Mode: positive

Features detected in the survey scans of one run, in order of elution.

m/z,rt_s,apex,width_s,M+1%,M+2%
144.983,621,8.5e0,5,-,-
241.889,622,2.7e1,5,-,-
169.983,622,1.7e1,7,-,-
243.887,622,1.2e1,4,-,-
102.089,622,6.1e0,8,-,-
700.366,622,1.5e1,4,-,-
241.887,623,2.2e1,4,-,-
111.518,623,2.2e1,5,-,-
112.522,623,2.1e1,4,-,-
117.958,623,1.2e1,7,-,-
139.989,625,3.1e1,19,-,-
182.987,625,2.2e1,6,-,-
261.220,625,3.4e1,5,-,-
111.985,626,1.3e1,6,-,-
368.149,626,2.9e1,14,-,-
700.358,626,2.6e1,11,-,-
368.155,627,2.7e1,5,-,-
741.277,627,7.1e0,4,-,-
1032.550,627,1.3e1,3,85,-
101.072,627,1.2e1,3,-,-
142.997,627,1.1e1,5,-,-
100.013,627,9.1e0,5,-,-
149.953,627,6.1e0,8,-,-
115.967,628,2.2e1,18,-,-
182.979,628,2.0e1,7,-,-
130.010,628,8.1e0,4,-,-
285.128,628,8.1e0,5,-,-
695.406,629,3.3e1,4,-,-
595.298,629,1.9e1,4,-,-
101.011,629,9.1e0,12,-,-
577.275,630,1.7e1,3,-,-
705.832,630,1.1e1,2,-,-
795.186,630,7.1e0,3,-,-
708.416,630,5.1e0,3,-,-
184.985,630,2.9e1,2,-,-
498.325,630,1.5e1,4,-,-
110.524,630,6.1e0,5,-,-
293.216,631,1.4e1,3,-,-
142.990,631,1.0e1,4,-,-
241.888,631,2.8e1,5,-,-
275.198,631,1.0e1,6,-,-
366.145,632,2.3e1,4,-,-
677.390,632,2.0e1,3,-,-
114.019,632,6.2e0,6,-,-
101.508,632,5.1e0,2,-,-
154.992,632,2.0e1,8,-,-
540.317,632,9.1e0,5,-,-
185.987,632,8.5e0,5,-,-
114.971,633,1.1e1,7,-,-
140.961,633,8.5e0,5,-,-
101.511,634,6.1e0,6,-,-
124.965,634,6.1e0,4,-,-
492.279,635,4.2e1,12,-,-
335.267,635,4.2e1,4,-,-
111.983,635,2.4e1,7,-,-
699.372,636,3.6e1,7,-,-
224.000,636,8.1e0,3,-,-
130.967,637,3.5e1,4,-,-
165.985,637,1.8e1,5,-,-
113.013,637,1.6e1,12,-,-
112.962,637,1.3e1,6,-,-
287.625,637,1.5e1,3,-,-
169.981,637,1.3e1,3,-,-
367.647,637,1.1e1,5,-,-
101.071,637,9.1e0,5,-,-
468.309,637,7.6e0,7,-,-
144.988,638,1.2e1,4,-,-
595.306,639,1.1e1,4,-,-
145.932,639,1.1e1,6,-,-
730.293,640,4.3e1,8,-,-
258.891,640,1.3e1,3,-,-
165.989,640,1.1e1,3,-,-
102.094,640,7.1e0,6,-,-
516.317,640,6.1e0,5,-,-
731.312,640,2.3e1,4,-,-
154.991,640,2.2e1,5,-,-
368.157,640,1.9e1,7,-,-
243.890,640,1.4e1,3,-,-
493.280,640,1.2e1,7,-,-
101.069,641,1.1e1,6,-,-
104.110,641,7.1e0,4,-,-
139.990,641,3.2e1,8,-,-
354.271,641,1.8e1,7,-,-
169.984,641,1.4e1,9,-,-
158.007,641,1.4e1,6,-,-
366.371,641,8.1e0,3,-,-
100.512,642,3.1e1,4,-,-
522.261,642,6.1e0,3,-,-
275.892,642,5.1e0,4,-,-
286.629,642,1.4e1,5,-,-
114.970,642,1.0e1,6,-,-
149.029,642,6.1e0,3,-,-
274.874,642,6.1e0,5,-,-
241.887,643,3.7e1,5,-,-
171.994,643,1.2e1,10,-,-
432.221,643,6.0e0,4,-,-
159.969,643,1.3e1,6,-,-
732.298,643,1.0e1,6,-,-
140.960,643,9.5e0,3,-,-
469.139,644,9.7e0,2,-,-
